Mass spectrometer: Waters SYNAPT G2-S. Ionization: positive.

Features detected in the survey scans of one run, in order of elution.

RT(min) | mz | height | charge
1.38 | 140.082 | 3.1e3 | -
1.38 | 251.137 | 2.7e3 | -
1.38 | 199.059 | 2.3e3 | -
1.38 | 185.042 | 2.3e3 | -
1.38 | 244.061 | 2.2e3 | -
1.38 | 185.093 | 1.7e3 | -
1.38 | 189.044 | 1.6e3 | -
1.38 | 235.049 | 1.2e3 | -
1.38 | 380.096 | 1.1e3 | -
1.38 | 164.931 | 4.6e2 | -
1.38 | 100.957 | 3.5e2 | -
1.46 | 159.066 | 3.2e3 | -
1.46 | 205.051 | 1.9e3 | -
1.46 | 186.057 | 1.7e3 | -
1.46 | 190.933 | 8.1e2 | -
1.46 | 155.003 | 7.7e2 | -
1.46 | 122.059 | 5.5e2 | -
1.51 | 242.047 | 2.9e3 | -
1.51 | 279.095 | 2.6e3 | -
1.51 | 113.964 | 1.6e3 | -
1.51 | 429.098 | 1.3e3 | -
1.51 | 157.098 | 1.3e3 | -
1.51 | 191.941 | 6.2e2 | -
1.51 | 184.005 | 5.2e2 | -
1.51 | 179.082 | 4.1e2 | -
1.57 | 229.068 | 2.1e3 | -
1.57 | 254.047 | 2.0e3 | -
1.57 | 155.082 | 1.7e3 | -
1.57 | 283.128 | 1.0e3 | -
1.57 | 112.956 | 7.0e2 | -
1.65 | 137.988 | 1.2e3 | -
1.71 | 210.076 | 1.9e3 | -
1.79 | 129.055 | 2.8e3 | -
1.79 | 238.070 | 2.8e3 | -
1.79 | 154.050 | 2.7e3 | -
1.79 | 126.055 | 2.5e3 | -
1.79 | 124.076 | 2.3e3 | -
1.79 | 140.017 | 2.3e3 | -
1.79 | 241.069 | 2.0e3 | -
1.79 | 191.082 | 1.9e3 | -
1.85 | 301.118 | 2.3e3 | -
1.85 | 286.072 | 2.2e3 | -
1.85 | 224.092 | 2.0e3 | -
1.85 | 234.077 | 2.0e3 | -
1.85 | 222.076 | 1.9e3 | -
1.85 | 260.057 | 1.5e3 | -
1.93 | 257.101 | 3.2e3 | -
1.93 | 110.060 | 3.0e3 | -
1.93 | 178.124 | 3.0e3 | -
1.93 | 117.058 | 2.9e3 | -
1.93 | 222.114 | 2.8e3 | -
1.93 | 198.113 | 2.7e3 | -
1.93 | 206.081 | 2.7e3 | -
1.93 | 273.060 | 2.6e3 | -
1.93 | 160.076 | 2.5e3 | -
1.93 | 178.087 | 2.4e3 | -
1.93 | 218.082 | 2.3e3 | -
1.93 | 378.080 | 2.2e3 | -
1.93 | 215.140 | 1.3e3 | -
1.93 | 259.079 | 1.2e3 | -
1.99 | 194.081 | 3.0e3 | -
1.99 | 236.092 | 2.9e3 | -
1.99 | 122.028 | 2.8e3 | -
1.99 | 289.126 | 2.8e3 | -
1.99 | 283.075 | 2.7e3 | -
1.99 | 195.077 | 2.6e3 | -
1.99 | 227.140 | 2.1e3 | -
1.99 | 183.065 | 1.9e3 | -
1.99 | 267.083 | 1.8e3 | -
2.05 | 125.060 | 3.2e3 | -
2.05 | 355.099 | 3.0e3 | -
2.05 | 181.049 | 2.8e3 | -
2.05 | 301.086 | 2.7e3 | -
2.05 | 169.134 | 2.7e3 | -
2.05 | 443.152 | 2.4e3 | -
2.14 | 117.071 | 3.2e3 | -
2.14 | 276.127 | 2.9e3 | -
2.14 | 354.085 | 2.2e3 | -
2.14 | 167.107 | 2.0e3 | -
2.14 | 131.086 | 1.8e3 | -
2.20 | 255.103 | 3.0e3 | -
2.20 | 161.097 | 2.7e3 | -
2.20 | 151.112 | 2.7e3 | -
2.20 | 187.111 | 2.4e3 | -
2.20 | 441.137 | 2.2e3 | -
2.34 | 385.111 | 2.9e3 | -
2.34 | 355.134 | 1.9e3 | -
2.34 | 168.081 | 1.4e3 | -
2.42 | 371.131 | 2.8e3 | -
2.42 | 253.106 | 2.5e3 | -
2.42 | 280.119 | 2.4e3 | -
2.42 | 103.055 | 1.6e3 | -
2.42 | 191.144 | 1.6e3 | -
2.42 | 219.102 | 1.1e3 | -
2.48 | 311.183 | 3.3e3 | -
2.48 | 247.131 | 2.9e3 | -
2.48 | 196.095 | 2.7e3 | -
2.48 | 189.127 | 2.2e3 | -
2.48 | 251.090 | 2.0e3 | -
2.48 | 325.163 | 1.9e3 | -
